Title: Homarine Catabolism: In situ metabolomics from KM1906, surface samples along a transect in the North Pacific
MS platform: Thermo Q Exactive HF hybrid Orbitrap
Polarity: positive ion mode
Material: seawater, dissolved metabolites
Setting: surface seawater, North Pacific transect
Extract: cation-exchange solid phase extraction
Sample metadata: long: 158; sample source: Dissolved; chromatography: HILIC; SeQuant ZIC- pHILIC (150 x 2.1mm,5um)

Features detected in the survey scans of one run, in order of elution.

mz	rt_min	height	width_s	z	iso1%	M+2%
242.045	3.12	1.7e4	19	-	-	-
227.201	3.12	1.7e4	62	-	-	-
141.984	3.12	1.7e4	12	-	-	-
143.082	3.12	1.7e4	14	-	-	-
117.066	3.12	1.5e4	13	-	-	-
84.058	3.13	2.9e4	68	-	-	-
437.346	3.13	1.8e4	25	-	-	-
169.097	3.13	1.5e4	13	-	-	-
456.884	3.18	1.6e4	27	-	-	-
167.082	3.18	1.6e4	8	-	-	-
107.061	3.20	4.7e4	19	-	-	-
144.081	3.20	3.4e4	9	-	-	-
120.081	3.20	2.5e4	14	-	-	-
105.070	3.20	2.0e4	11	-	-	-
96.056	3.21	7.3e4	8	-	-	-
85.052	3.21	3.5e4	15	-	-	-
111.067	3.21	3.5e4	17	-	-	-
110.072	3.21	3.3e4	16	-	-	-
137.057	3.21	2.9e4	6	-	-	-
97.051	3.21	2.1e4	8	-	-	-
261.144	3.21	1.9e4	51	-	-	-
150.128	3.21	1.8e4	23	-	-	-
136.076	3.21	1.6e4	7	-	-	-
122.060	3.23	3.6e4	30	-	-	-
142.004	3.23	1.9e4	74	-	-	-
73.040	3.23	1.6e4	18	-	-	-
270.039	3.23	1.6e4	17	-	-	-
182.027	3.23	1.5e4	14	-	-	-
149.014	3.23	1.5e4	8	-	-	-
141.114	3.24	7.5e4	9	-	-	-
156.045	3.26	3.6e4	29	-	-	-
127.076	3.26	1.8e4	36	-	-	-
230.065	3.26	1.7e4	9	-	-	-
227.330	3.26	1.6e4	14	-	-	-
251.223	3.28	2.1e4	45	-	-	-
230.085	3.28	2.0e4	57	-	-	-
170.154	3.28	1.9e4	30	-	-	-
356.280	3.28	1.6e4	37	-	-	-
239.149	3.28	1.5e4	32	-	-	-
186.067	3.29	4.3e4	37	-	-	-
521.360	3.29	2.8e4	35	-	-	-
108.045	3.29	2.1e4	18	-	-	-
264.160	3.29	1.6e4	7	-	-	-
148.051	3.31	1.9e4	20	-	-	-
475.298	3.31	1.6e4	6	-	-	-
136.076	3.32	2.1e4	30	-	-	-
234.134	3.32	1.7e4	35	-	-	-
160.023	3.34	2.0e4	97	-	-	-
133.064	3.34	1.7e4	11	-	-	-
185.184	3.34	1.5e4	22	-	-	-
381.385	3.34	1.5e4	34	-	-	-
237.066	3.35	2.0e4	40	-	-	-
158.097	3.35	1.9e4	60	-	-	-
172.133	3.35	1.7e4	74	-	-	-
171.056	3.37	2.7e4	30	-	-	-
174.067	3.37	2.5e4	24	-	-	-
140.082	3.37	1.5e4	35	-	-	-
493.328	3.38	2.0e4	47	-	-	-
202.050	3.38	1.9e4	21	-	-	-
208.935	3.38	1.8e4	35	-	-	-
278.904	3.38	1.8e4	27	-	-	-
99.100	3.38	1.5e4	11	-	-	-
142.098	3.40	1.9e4	16	-	-	-
153.066	3.42	1.8e4	34	-	-	-
113.071	3.43	2.6e4	38	-	-	-
173.955	3.43	2.1e4	17	-	-	-
149.071	3.43	2.0e4	7	-	-	-
112.113	3.43	1.7e4	31	-	-	-
148.039	3.43	1.6e4	18	-	-	-
166.975	3.43	1.5e4	16	-	-	-
95.019	3.45	1.5e4	30	-	-	-
185.117	3.45	1.5e4	12	-	-	-
135.056	3.48	5.8e4	23	-	-	-
132.003	3.48	1.6e4	19	-	-	-
123.041	3.49	1.6e4	7	-	-	-
185.092	3.51	2.6e4	11	-	-	-
141.038	3.51	2.6e4	23	-	-	-
314.148	3.51	1.9e4	89	-	-	-
382.131	3.52	1.6e4	27	-	-	-
130.006	3.54	5.5e4	21	-	-	-
126.055	3.54	3.8e4	25	-	-	-
289.249	3.54	2.5e4	97	-	-	-
117.139	3.54	1.8e4	47	-	-	-
394.353	3.55	1.9e4	11	-	-	-
302.306	3.55	1.7e4	10	-	-	-
384.146	3.55	1.7e4	18	-	-	-
75.056	3.57	8.1e4	28	-	-	-
152.034	3.57	4.5e4	27	-	-	-
428.276	3.57	2.1e4	20	-	-	-
168.158	3.57	1.5e4	9	-	-	-
322.911	3.59	1.8e4	49	-	-	-
482.406	3.59	1.6e4	17	-	-	-
230.065	3.59	1.5e4	12	-	-	-
149.014	3.59	1.5e4	9	-	-	-
150.113	3.60	5.6e4	25	-	-	-
88.096	3.60	1.8e4	17	-	-	-
184.038	3.60	1.7e4	19	-	-	-
475.298	3.62	2.4e4	110	-	-	-
246.134	3.62	1.6e4	21	-	-	-
537.167	3.63	1.6e4	15	-	-	-
150.055	3.65	5.7e4	56	-	-	-
416.374	3.65	1.9e4	16	-	-	-
401.888	3.65	1.6e4	24	-	-	-
460.270	3.65	1.6e4	29	-	-	-
164.034	3.66	4.2e4	43	-	-	-
188.966	3.66	3.7e4	24	-	-	-
162.066	3.66	3.3e4	46	-	-	-
273.254	3.66	2.4e4	10	-	-	-
176.001	3.66	2.1e4	9	-	-	-
411.110	3.66	2.0e4	13	-	-	-
253.061	3.66	1.8e4	27	-	-	-
190.964	3.68	4.2e4	22	-	-	-
175.050	3.68	3.5e4	43	-	-	-
366.052	3.68	1.6e4	24	-	-	-
209.013	3.68	1.5e4	23	-	-	-
88.022	3.68	1.5e4	13	-	-	-
160.097	3.69	2.6e4	45	-	-	-
114.105	3.71	2.7e4	117	-	-	-
174.075	3.71	2.1e4	35	-	-	-
158.081	3.71	2.0e4	24	-	-	-
233.186	3.71	1.5e4	18	-	-	-
105.034	3.72	1.6e4	55	-	-	-
391.961	3.72	1.6e4	23	-	-	-
151.112	3.74	1.6e4	30	-	-	-
136.040	3.76	4.8e4	25	-	-	-
227.326	3.76	2.1e4	50	-	-	-
177.066	3.76	1.8e4	25	-	-	-
217.061	3.76	1.8e4	24	-	-	-
200.128	3.76	1.6e4	38	-	-	-
240.171	3.76	1.5e4	6	-	-	-
141.114	3.77	7.2e4	27	-	-	-
121.040	3.77	5.4e4	31	-	-	-
145.097	3.77	3.3e4	31	-	-	-
117.042	3.77	2.5e4	19	-	-	-
230.045	3.77	1.9e4	26	-	-	-
188.071	3.77	1.9e4	27	-	-	-
140.082	3.77	1.7e4	13	-	-	-
111.045	3.77	1.5e4	30	-	-	-
128.071	3.80	3.2e4	32	-	-	-
99.068	3.80	2.3e4	25	-	-	-
202.217	3.80	1.9e4	5	-	-	-
208.935	3.80	1.9e4	40	-	-	-
242.045	3.80	1.7e4	25	-	-	-
356.280	3.80	1.7e4	11	-	-	-
230.176	3.80	1.6e4	14	-	-	-
127.051	3.80	1.6e4	24	-	-	-
183.102	3.80	1.5e4	11	-	-	-
141.984	3.82	2.0e4	14	-	-	-
203.045	3.82	1.8e4	19	-	-	-
246.243	3.82	1.6e4	26	-	-	-
159.999	3.83	5.6e4	24	-	-	-
396.917	3.83	3.6e4	38	-	-	-
193.095	3.83	2.1e4	53	-	-	-
202.032	3.83	2.1e4	17	-	-	-
126.055	3.83	2.0e4	6	-	-	-
399.892	3.83	2.0e4	100	-	-	-
173.129	3.83	1.9e4	16	-	-	-
340.349	3.83	1.9e4	21	-	-	-
400.888	3.85	6.7e4	163	-	-	-
239.966	3.85	3.0e4	10	-	-	-
104.108	3.85	1.8e4	19	-	-	-
180.029	3.85	1.8e4	16	-	-	-
139.058	3.85	1.8e4	19	-	-	-
261.121	3.86	5.7e4	82	-	-	-
165.066	3.86	5.0e4	38	-	-	-
241.964	3.86	2.4e4	9	-	-	-
85.052	3.86	2.2e4	22	-	-	-
227.327	3.86	2.2e4	19	-	-	-
297.042	3.86	2.1e4	17	-	-	-
108.045	3.86	1.8e4	10	-	-	-
552.872	3.86	1.7e4	15	-	-	-
211.200	3.86	1.6e4	40	-	-	-
123.117	3.86	1.6e4	13	-	-	-
96.056	3.88	3.9e4	9	-	-	-
438.380	3.88	2.2e4	50	-	-	-
112.113	3.88	1.7e4	31	-	-	-
182.118	3.89	3.4e4	15	-	-	-
160.133	3.89	2.3e4	162	-	-	-
126.066	3.89	2.3e4	90	-	-	-
230.085	3.89	1.9e4	11	-	-	-
124.112	3.91	2.5e4	44	-	-	-
132.121	3.91	1.9e4	28	-	-	-
243.207	3.93	2.2e4	95	-	-	-
140.082	3.93	1.6e4	23	-	-	-
97.051	3.93	1.5e4	7	-	-	-
113.060	3.93	1.5e4	24	-	-	-
119.061	3.94	2.7e4	24	-	-	-
382.131	3.94	1.8e4	33	-	-	-
183.102	3.94	1.6e4	7	-	-	-
109.065	3.94	1.5e4	7	-	-	-
88.096	3.94	1.5e4	8	-	-	-
118.123	3.96	7.2e4	38	-	-	-
243.055	3.96	2.7e4	53	-	-	-
460.270	3.96	2.0e4	12	-	-	-
126.075	3.96	1.8e4	124	-	-	-
151.112	3.96	1.8e4	19	-	-	-
166.050	3.97	5.4e4	39	-	-	-
202.217	3.97	2.1e4	16	-	-	-
125.037	3.99	3.9e4	31	-	-	-
148.040	3.99	2.7e4	46	-	-	-
262.144	3.99	2.3e4	88	-	-	-
141.066	4.00	4.1e4	26	-	-	-
60.058	4.00	2.0e4	63	-	-	-
203.045	4.00	1.7e4	18	-	-	-
255.076	4.02	1.9e4	30	-	-	-
136.076	4.02	1.8e4	21	-	-	-
316.285	4.02	1.7e4	46	-	-	-
142.004	4.02	1.7e4	20	-	-	-
222.113	4.02	1.5e4	19	-	-	-
162.055	4.03	6.2e4	24	-	-	-
211.200	4.03	1.7e4	28	-	-	-
213.094	4.03	1.5e4	44	-	-	-
160.153	4.03	1.5e4	7	-	-	-
383.114	4.05	2.2e4	11	-	-	-
382.878	4.05	2.1e4	45	-	-	-
106.066	4.05	1.9e4	34	-	-	-
218.937	4.05	1.5e4	9	-	-	-
338.057	4.06	3.4e4	17	-	-	-
302.306	4.06	2.5e4	37	-	-	-
157.170	4.06	1.8e4	59	-	-	-
371.327	4.06	1.7e4	18	-	-	-
226.211	4.08	1.9e4	6	-	-	-
239.129	4.08	1.8e4	11	-	-	-
482.406	4.08	1.8e4	8	-	-	-
191.045	4.08	1.6e4	19	-	-	-
113.080	4.09	1.9e4	5	-	-	-
343.155	4.09	1.7e4	18	-	-	-
230.175	4.09	1.6e4	7	-	-	-
416.374	4.09	1.5e4	23	-	-	-
230.085	4.11	1.9e4	19	-	-	-
123.041	4.11	1.6e4	25	-	-	-
105.034	4.11	1.5e4	7	-	-	-
126.055	4.13	2.8e4	16	-	-	-
155.107	4.13	2.1e4	95	-	-	-
401.888	4.13	1.9e4	18	-	-	-
251.985	4.13	1.7e4	76	-	-	-
319.055	4.13	1.5e4	12	-	-	-
198.149	4.13	1.5e4	7	-	-	-
82.053	4.14	4.3e4	90	-	-	-
123.117	4.14	2.0e4	27	-	-	-
709.516	4.14	1.8e4	19	-	-	-
334.945	4.14	1.6e4	13	-	-	-
227.324	4.16	2.1e4	21	-	-	-
157.097	4.16	2.0e4	9	-	-	-
117.139	4.16	1.9e4	13	-	-	-
172.133	4.16	1.7e4	7	-	-	-
139.059	4.16	1.5e4	13	-	-	-
115.087	4.17	3.2e4	27	-	-	-
228.123	4.17	2.0e4	12	-	-	-
141.984	4.17	1.9e4	33	-	-	-
240.066	4.17	1.7e4	36	-	-	-
438.380	4.17	1.7e4	17	-	-	-
152.128	4.19	2.5e4	74	-	-	-
113.071	4.19	2.1e4	22	-	-	-
246.243	4.20	1.5e4	49	-	-	-
425.267	4.22	1.9e4	28	-	-	-
127.076	4.22	1.5e4	21	-	-	-
146.081	4.23	3.8e4	31	-	-	-
311.149	4.23	1.6e4	20	-	-	-
340.349	4.25	2.0e4	22	-	-	-
125.096	4.25	1.7e4	11	-	-	-
278.203	4.25	1.5e4	12	-	-	-
199.049	4.26	1.7e4	20	-	-	-
140.034	4.28	5.5e4	32	-	-	-
88.022	4.28	2.0e4	18	-	-	-
170.154	4.28	1.9e4	61	-	-	-
381.385	4.30	1.6e4	8	-	-	-
158.081	4.33	1.6e4	33	-	-	-
288.254	4.33	1.6e4	28	-	-	-
438.380	4.34	2.3e4	19	-	-	-
199.144	4.34	1.5e4	7	-	-	-
133.064	4.34	1.5e4	6	-	-	-
168.123	4.34	1.5e4	7	-	-	-
113.060	4.34	1.5e4	17	-	-	-
136.051	4.37	2.7e4	30	-	-	-
209.154	4.37	1.9e4	21	-	-	-
184.038	4.37	1.8e4	41	-	-	-
88.096	4.39	1.7e4	28	-	-	-
196.091	4.40	3.1e4	16	-	-	-
428.276	4.40	2.1e4	58	-	-	-
102.067	4.40	1.5e4	5	-	-	-
173.129	4.40	1.5e4	7	-	-	-
70.041	4.42	2.0e4	17	-	-	-
135.067	4.42	1.6e4	16	-	-	-
96.056	4.43	4.1e4	12	-	-	-
156.991	4.43	2.9e4	37	-	-	-
244.264	4.43	2.6e4	26	-	-	-
186.953	4.43	2.5e4	184	-	-	-
128.144	4.43	2.3e4	141	-	-	-
134.097	4.43	1.8e4	21	-	-	-
120.081	4.43	1.8e4	25	-	-	-
273.254	4.43	1.8e4	24	-	-	-
405.136	4.45	4.5e4	40	-	-	-
199.054	4.45	2.1e4	99	-	-	-
108.045	4.45	1.9e4	12	-	-	-
432.238	4.45	1.7e4	10	-	-	-
114.128	4.45	1.5e4	14	-	-	-
186.067	4.47	4.9e4	38	-	-	-
170.045	4.47	3.4e4	25	-	-	-
140.071	4.48	4.0e4	19	-	-	-
84.081	4.48	2.4e4	24	-	-	-
135.056	4.48	1.8e4	28	-	-	-
319.055	4.48	1.6e4	17	-	-	-
112.113	4.50	1.7e4	21	-	-	-
420.333	4.51	4.0e4	153	-	-	-
218.073	4.51	2.6e4	44	-	-	-
334.311	4.51	1.7e4	6	-	-	-
201.074	4.53	1.5e4	7	-	-	-
275.176	4.54	1.7e4	15	-	-	-
117.139	4.54	1.7e4	16	-	-	-
261.144	4.54	1.5e4	10	-	-	-
188.129	4.54	1.5e4	10	-	-	-
273.090	4.56	8.3e4	32	-	-	-
140.071	4.56	4.6e4	21	-	-	-
191.054	4.56	3.6e4	42	-	-	-
153.066	4.57	2.1e4	17	-	-	-
180.102	4.57	2.0e4	36	-	-	-
172.133	4.57	1.8e4	8	-	-	-
275.278	4.57	1.8e4	19	-	-	-
235.108	4.57	1.7e4	16	-	-	-
157.097	4.57	1.6e4	24	-	-	-
154.050	4.60	2.2e4	32	-	-	-
168.066	4.60	2.0e4	9	-	-	-
125.083	4.60	2.0e4	18	-	-	-
355.935	4.60	1.9e4	20	-	-	-
130.109	4.62	2.0e4	10	-	-	-
278.212	4.62	1.6e4	31	-	-	-
172.040	4.63	4.5e4	36	-	-	-
77.039	4.63	2.9e4	89	-	-	-
680.482	4.63	2.2e4	91	-	-	-
218.212	4.63	2.2e4	8	-	-	-
304.249	4.63	2.1e4	61	-	-	-
216.160	4.63	1.9e4	6	-	-	-
359.205	4.63	1.7e4	15	-	-	-
96.290	4.63	1.7e4	7	-	-	-
436.343	4.65	5.2e4	144	-	-	-
150.055	4.65	3.1e4	30	-	-	-
360.181	4.65	2.4e4	50	-	-	-
199.049	4.65	1.9e4	12	-	-	-
211.200	4.65	1.7e4	48	-	-	-
97.065	4.65	1.6e4	45	-	-	-
199.144	4.65	1.6e4	20	-	-	-
189.149	4.65	1.5e4	17	-	-	-
91.055	4.67	5.5e4	69	-	-	-
183.161	4.67	2.4e4	17	-	-	-
112.040	4.67	2.3e4	35	-	-	-
239.149	4.67	1.6e4	6	-	-	-
243.207	4.68	1.9e4	40	-	-	-
240.919	4.68	1.8e4	10	-	-	-
158.097	4.68	1.8e4	29	-	-	-
234.134	4.68	1.8e4	59	-	-	-
322.911	4.68	1.8e4	12	-	-	-
424.264	4.70	4.7e4	142	-	-	-
536.167	4.70	3.1e4	68	-	-	-
165.139	4.70	2.2e4	25	-	-	-
157.170	4.70	1.8e4	14	-	-	-
382.131	4.70	1.8e4	16	-	-	-
150.128	4.70	1.6e4	11	-	-	-
227.319	4.71	2.5e4	22	-	-	-
101.080	4.71	2.0e4	13	-	-	-
104.037	4.71	1.6e4	15	-	-	-
164.107	4.71	1.6e4	7	-	-	-
148.040	4.71	1.5e4	7	-	-	-
98.049	4.73	4.5e4	28	-	-	-
227.201	4.73	2.1e4	57	-	-	-
358.202	4.74	6.3e4	192	-	-	-
200.128	4.74	3.2e4	62	-	-	-
256.166	4.74	2.7e4	72	-	-	-
339.088	4.74	2.5e4	86	-	-	-
273.976	4.74	2.3e4	25	-	-	-
173.129	4.74	2.2e4	17	-	-	-
399.892	4.74	1.9e4	43	-	-	-
115.076	4.74	1.5e4	10	-	-	-
218.212	4.74	1.5e4	36	-	-	-
318.028	4.76	3.9e4	36	-	-	-
262.144	4.76	2.8e4	44	-	-	-
219.048	4.76	2.7e4	41	-	-	-
278.904	4.76	2.4e4	56	-	-	-
151.112	4.76	2.3e4	17	-	-	-
358.234	4.76	1.8e4	14	-	-	-
209.013	4.76	1.8e4	7	-	-	-
218.937	4.76	1.5e4	9	-	-	-
251.223	4.77	2.0e4	30	-	-	-
246.134	4.77	2.0e4	36	-	-	-
302.306	4.77	1.8e4	29	-	-	-
183.102	4.77	1.5e4	14	-	-	-
338.057	4.77	1.5e4	7	-	-	-
137.108	4.79	2.8e4	37	-	-	-
123.117	4.79	1.9e4	24	-	-	-
88.022	4.79	1.7e4	24	-	-	-
359.055	4.79	1.7e4	21	-	-	-
262.238	4.79	1.6e4	8	-	-	-
438.380	4.80	1.5e4	7	-	-	-
91.030	4.82	6.5e4	204	-	-	-
97.051	4.82	3.2e4	25	-	-	-
314.148	4.82	2.9e4	38	-	-	-
84.058	4.82	2.7e4	32	-	-	-
240.066	4.82	1.5e4	8	-	-	-
96.095	4.83	2.0e4	17	-	-	-
251.985	4.83	1.9e4	59	-	-	-
